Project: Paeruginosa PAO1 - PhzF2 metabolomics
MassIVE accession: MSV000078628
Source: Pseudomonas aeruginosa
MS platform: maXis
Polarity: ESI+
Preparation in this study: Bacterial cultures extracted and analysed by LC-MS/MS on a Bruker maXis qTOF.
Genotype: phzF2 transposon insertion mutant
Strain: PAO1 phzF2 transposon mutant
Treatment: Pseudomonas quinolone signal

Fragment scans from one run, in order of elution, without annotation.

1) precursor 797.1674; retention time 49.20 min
176.9324 6
226.9529 7
285.0340 5
359.0617 16
362.9168 6
378.9888 6
457.1279 6
467.1065 9
541.1211 20
615.1299 5
638.8495 6
794.1901 6
795.5433 5
795.5916 5
797.1649 100

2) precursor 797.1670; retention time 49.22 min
135.0065 11
158.9645 14
226.9499 15
356.0627 9
359.0464 8
467.1033 20
541.1219 12
641.4800 8
794.5635 5
797.1664 100

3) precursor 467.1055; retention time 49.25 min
129.9870 100
158.9645 64
175.0169 70
175.1195 67
226.9510 79
239.1699 67
242.2178 67
399.1833 88

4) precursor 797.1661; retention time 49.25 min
195.0072 7
198.9756 8
226.9531 16
263.1949 6
265.9634 8
265.9991 6
268.9649 7
294.9387 5
326.1470 6
359.0480 6
566.8784 6
740.5582 4
797.1605 100

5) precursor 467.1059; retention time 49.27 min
129.9857 6
149.0462 6
150.0407 6
158.9663 13
197.9777 6
226.9442 5
242.2169 6
258.0358 6
263.0554 6
301.0640 6
319.3163 5
399.1759 8
401.1763 6
419.2085 5
467.0989 100

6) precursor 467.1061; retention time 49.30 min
129.9854 65
133.0166 53
146.9269 44
158.9641 100
160.9683 46
226.9514 72
300.0620 44
399.1806 42
418.4096 63

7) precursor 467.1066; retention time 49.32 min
129.9855 66
158.9626 51
167.0538 31
168.0498 33
194.9946 28
268.2947 36
270.2361 31
319.2146 30
326.9826 25
399.1758 100

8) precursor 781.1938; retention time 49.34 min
195.0003 38
223.0602 28
226.9482 44
297.0789 32
301.0570 26
343.0156 28
355.0663 34
356.0635 45
357.0641 100
359.0217 22
360.0258 24
371.0951 34
372.1004 52
373.0984 56
374.0950 24
430.0717 34
430.9084 25
431.0848 42

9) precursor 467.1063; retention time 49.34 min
129.9884 96
158.9635 74
226.9484 91
355.0696 87
357.1371 83
399.1772 100
465.2182 87
465.3263 96

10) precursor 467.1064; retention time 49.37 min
129.9857 100
134.9984 56
149.0433 53
158.9699 81
191.0445 64
265.9573 61
302.0562 61
399.1833 42
402.3069 75
408.2431 64

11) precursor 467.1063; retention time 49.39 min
129.9872 100
158.9629 64
176.9785 61
226.9496 94
270.2446 53
363.0083 53
399.1804 47
400.1884 44

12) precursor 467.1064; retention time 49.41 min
129.9818 51
158.9617 42
226.9522 58
365.1597 47
399.1699 100

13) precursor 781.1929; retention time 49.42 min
209.0272 2
223.0630 3
226.9476 5
281.0490 3
284.0456 2
299.0602 3
355.0692 5
356.0635 3
357.0685 3
361.0224 3
362.9281 2
371.0958 7
372.0952 3
430.0779 3
430.9236 3
431.0815 2
449.1120 3
781.1816 100

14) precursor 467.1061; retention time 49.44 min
129.9911 5
133.0765 4
158.9601 9
197.9690 10
209.0130 4
226.9553 5
260.1703 4
284.0592 4
362.0358 4
465.3747 4
467.0997 100

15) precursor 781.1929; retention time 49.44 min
158.9608 5
195.0038 6
226.0393 4
226.9512 10
281.0511 5
300.0600 5
355.0682 9
356.0710 5
357.0703 5
371.0999 5
372.0952 4
373.0985 5
430.9092 6
431.0893 5
438.0568 4
448.1169 4
503.3514 4
781.1849 100

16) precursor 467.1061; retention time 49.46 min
158.9619 9
197.9720 5
226.9461 5
326.2859 5
399.1771 4
465.2382 4
467.0993 100

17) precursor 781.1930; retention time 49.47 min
158.9629 6
185.0764 4
195.0009 4
224.0588 7
226.9509 4
281.0946 4
299.0555 12
355.0662 10
356.0689 8
357.0602 11
373.0999 8
374.1031 4
393.2953 14
429.0852 5
429.2583 4
446.1384 5
643.4730 5
781.1815 100

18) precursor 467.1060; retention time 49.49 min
129.9898 5
158.9645 8
221.9774 4
226.9544 4
265.9594 4
299.0586 3
327.9836 4
339.1720 5
362.0174 4
399.1766 7
427.3122 5
465.3066 4
467.0996 100

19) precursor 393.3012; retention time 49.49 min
149.0251 100
393.2983 60

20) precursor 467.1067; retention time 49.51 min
129.9858 45
221.1223 35
226.9460 53
265.9577 26
315.2401 33
399.1704 100
400.1832 30
443.0114 36

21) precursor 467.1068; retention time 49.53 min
129.9854 8
158.9612 7
194.0971 5
226.9498 5
301.0562 7
361.0329 4
399.1744 5
400.1730 4
465.3802 6
467.1007 100

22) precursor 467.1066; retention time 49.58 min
90.9769 10
129.9928 10
158.9634 15
199.0762 7
229.0363 7
265.9630 7
283.0489 8
365.1725 7
399.1796 15
442.2881 7
464.3044 10
465.2265 5
467.0997 100

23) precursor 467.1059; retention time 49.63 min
90.9785 5
129.9870 17
158.9648 5
159.9716 8
161.1306 8
185.1174 9
197.9769 9
198.0900 7
226.9464 16
333.2627 8
338.1262 7
399.1700 16
467.1015 100

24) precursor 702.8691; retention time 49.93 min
158.9637 14
226.9513 100
227.9540 5
228.9532 3
294.9387 33
362.9259 15
430.9153 8
431.9175 3
498.9016 3

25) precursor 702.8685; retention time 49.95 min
158.9638 13
226.9513 100
227.9548 4
294.9369 17
295.9378 4
362.9250 20
363.9249 2
430.9177 4

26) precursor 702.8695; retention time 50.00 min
158.9645 23
226.9507 100
227.9532 5
228.9536 3
294.9371 29
295.9400 2
362.9257 20
363.9274 3
430.9123 7
431.9127 3
498.9080 3

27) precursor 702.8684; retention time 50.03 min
158.9639 17
226.9511 100
227.9550 5
228.9523 3
294.9389 18
362.9257 15
430.9124 5
498.9016 3

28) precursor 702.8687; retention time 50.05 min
158.9646 21
159.9659 2
226.9509 100
227.9533 4
294.9394 23
295.9419 2
362.9256 21
363.9276 3
430.9130 10
498.8911 3

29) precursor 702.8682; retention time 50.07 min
158.9637 24
226.9510 100
227.9548 4
228.9551 3
294.9386 18
295.9370 3
362.9254 24
363.9275 2
430.9142 10
498.8946 3

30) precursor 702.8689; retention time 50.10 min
90.9763 2
158.9637 24
226.9512 100
227.9509 7
228.9571 4
294.9371 26
295.9456 2
362.9244 20
363.9288 3
430.9118 9
566.8849 3

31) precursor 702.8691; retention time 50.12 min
158.9638 21
226.9513 100
227.9539 3
294.9386 19
362.9257 19
363.9274 3
430.9128 9
498.9007 2

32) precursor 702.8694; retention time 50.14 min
158.9642 20
226.9512 100
227.9536 5
294.9382 21
362.9250 15
430.9096 7

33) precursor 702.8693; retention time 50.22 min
158.9636 23
226.9510 100
227.9526 4
228.9515 4
294.9384 24
362.9255 19
363.9322 2
364.9295 2
430.9142 6
498.8997 2

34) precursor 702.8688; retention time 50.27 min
158.9642 24
226.9511 100
227.9550 4
294.9386 19
362.9265 18
430.9128 8

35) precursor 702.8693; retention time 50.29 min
158.9636 16
226.9516 100
227.9536 6
294.9373 24
295.9436 3
362.9265 19
363.9261 2
430.9124 9
498.9020 3

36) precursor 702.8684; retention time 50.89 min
135.0091 7
158.9658 15
184.0704 6
224.0667 8
226.9536 100
227.9596 6
244.9062 6
285.0110 7
294.9427 31
296.9941 6
297.0763 7
299.0949 6
355.0694 17
362.9263 12
372.1114 12
429.0821 9
430.0822 9
430.9189 14
